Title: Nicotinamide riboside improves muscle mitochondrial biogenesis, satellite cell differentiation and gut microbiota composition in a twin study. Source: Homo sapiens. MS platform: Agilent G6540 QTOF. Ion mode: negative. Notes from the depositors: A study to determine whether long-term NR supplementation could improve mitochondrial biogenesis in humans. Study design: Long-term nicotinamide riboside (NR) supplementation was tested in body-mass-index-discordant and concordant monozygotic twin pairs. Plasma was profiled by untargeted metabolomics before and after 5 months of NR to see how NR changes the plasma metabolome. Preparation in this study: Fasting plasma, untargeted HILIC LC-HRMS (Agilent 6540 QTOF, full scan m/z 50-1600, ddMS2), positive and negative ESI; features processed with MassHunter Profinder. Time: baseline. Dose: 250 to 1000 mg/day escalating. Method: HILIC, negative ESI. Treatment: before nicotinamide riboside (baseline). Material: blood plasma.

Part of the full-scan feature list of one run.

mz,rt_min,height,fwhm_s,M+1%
530.997,5.51,1.1e3,18,-
356.995,5.52,1.4e3,10,-
565.000,5.52,1.4e3,28,-
487.003,5.52,1.1e3,13,-
522.995,5.52,1.1e3,4,-
566.994,5.53,1.2e3,8,-
621.005,5.53,9.9e2,6,-
534.997,5.53,9.5e2,17,-
548.999,5.55,9.6e2,13,-
256.991,5.56,1.2e3,5,-
456.993,5.56,9.5e2,16,-
514.995,5.57,1.0e3,13,-
358.997,5.59,1.4e3,7,-
420.998,5.62,1.1e3,24,-
316.948,5.63,1.5e3,4,-
384.937,5.63,1.3e3,4,-
520.911,5.63,1.3e3,2,-
344.982,5.65,1.4e3,10,-
617.000,5.66,1.1e3,6,-
280.982,5.66,9.8e2,6,-
633.005,5.67,1.2e3,8,-
326.994,5.67,1.2e3,4,-
556.995,5.67,1.1e3,7,-
438.987,5.67,1.1e3,4,-
520.996,5.67,1.0e3,14,-
696.997,5.67,9.8e2,13,-
276.995,5.68,1.2e3,5,-
370.994,5.68,1.2e3,37,-
340.999,5.68,1.2e3,10,-
546.996,5.68,1.1e3,20,-
388.993,5.68,1.0e3,10,-
613.001,5.68,1.0e3,20,-
620.993,5.68,1.0e3,5,-
536.993,5.68,9.8e2,7,-
444.986,5.68,9.4e2,9,-
669.004,5.69,9.3e2,7,-
472.998,5.70,1.4e3,39,-
440.993,5.70,1.3e3,7,-
332.995,5.70,1.1e3,12,-
679.002,5.70,1.1e3,35,-
572.998,5.70,1.0e3,41,-
488.988,5.70,9.7e2,5,-
522.998,5.71,1.2e3,30,-
582.994,5.71,1.0e3,50,-
314.993,5.71,1.0e3,13,-
614.998,5.71,1.0e3,18,-
550.996,5.72,1.0e3,27,-
324.992,5.73,1.1e3,13,-
654.995,5.73,1.0e3,11,-
554.995,5.73,9.8e2,17,-
675.003,5.73,9.5e2,13,-
346.994,5.74,1.3e3,9,-
508.993,5.74,1.1e3,23,-
382.995,5.74,1.1e3,17,-
432.993,5.74,9.6e2,10,-
580.997,5.76,1.1e3,16,-
540.997,5.76,1.0e3,15,-
368.988,5.76,1.0e3,10,-
739.009,5.76,9.5e2,6,-
218.990,5.77,1.2e3,6,-
518.997,5.77,1.1e3,22,-
342.990,5.77,1.0e3,5,-
404.995,5.77,9.5e2,7,-
676.999,5.77,9.5e2,21,-
640.996,5.77,9.5e2,20,-
470.996,5.78,1.3e3,11,-
296.997,5.78,1.3e3,31,-
418.995,5.78,1.2e3,6,-
292.986,5.78,1.2e3,9,-
912.999,5.78,1.1e3,6,-
315.041,5.78,1.1e3,24,-
547.001,5.78,1.0e3,6,-
583.002,5.78,1.0e3,20,-
464.997,5.78,1.0e3,7,-
306.996,5.79,1.5e3,9,-
390.996,5.79,1.4e3,23,-
440.997,5.79,1.4e3,7,-
500.993,5.79,1.2e3,26,-
334.994,5.79,1.2e3,13,-
394.986,5.79,1.2e3,12,-
565.002,5.79,1.1e3,7,-
135.030,5.79,1.1e3,5,-
456.996,5.79,1.1e3,7,-
180.988,5.79,1.1e3,26,-
516.991,5.79,1.1e3,7,-
450.996,5.79,1.1e3,6,-
538.997,5.79,1.0e3,9,-
498.997,5.79,9.9e2,13,-
656.999,5.79,9.4e2,13,-
230.989,5.80,1.3e3,13,-
563.002,5.80,1.3e3,23,-
436.998,5.80,1.2e3,21,-
502.996,5.80,1.2e3,48,-
406.997,5.80,1.2e3,17,-
372.995,5.80,1.2e3,9,-
544.996,5.80,1.1e3,12,-
715.000,5.80,1.1e3,7,-
629.006,5.80,1.1e3,4,-
482.996,5.80,1.1e3,42,-
302.990,5.80,1.1e3,26,-
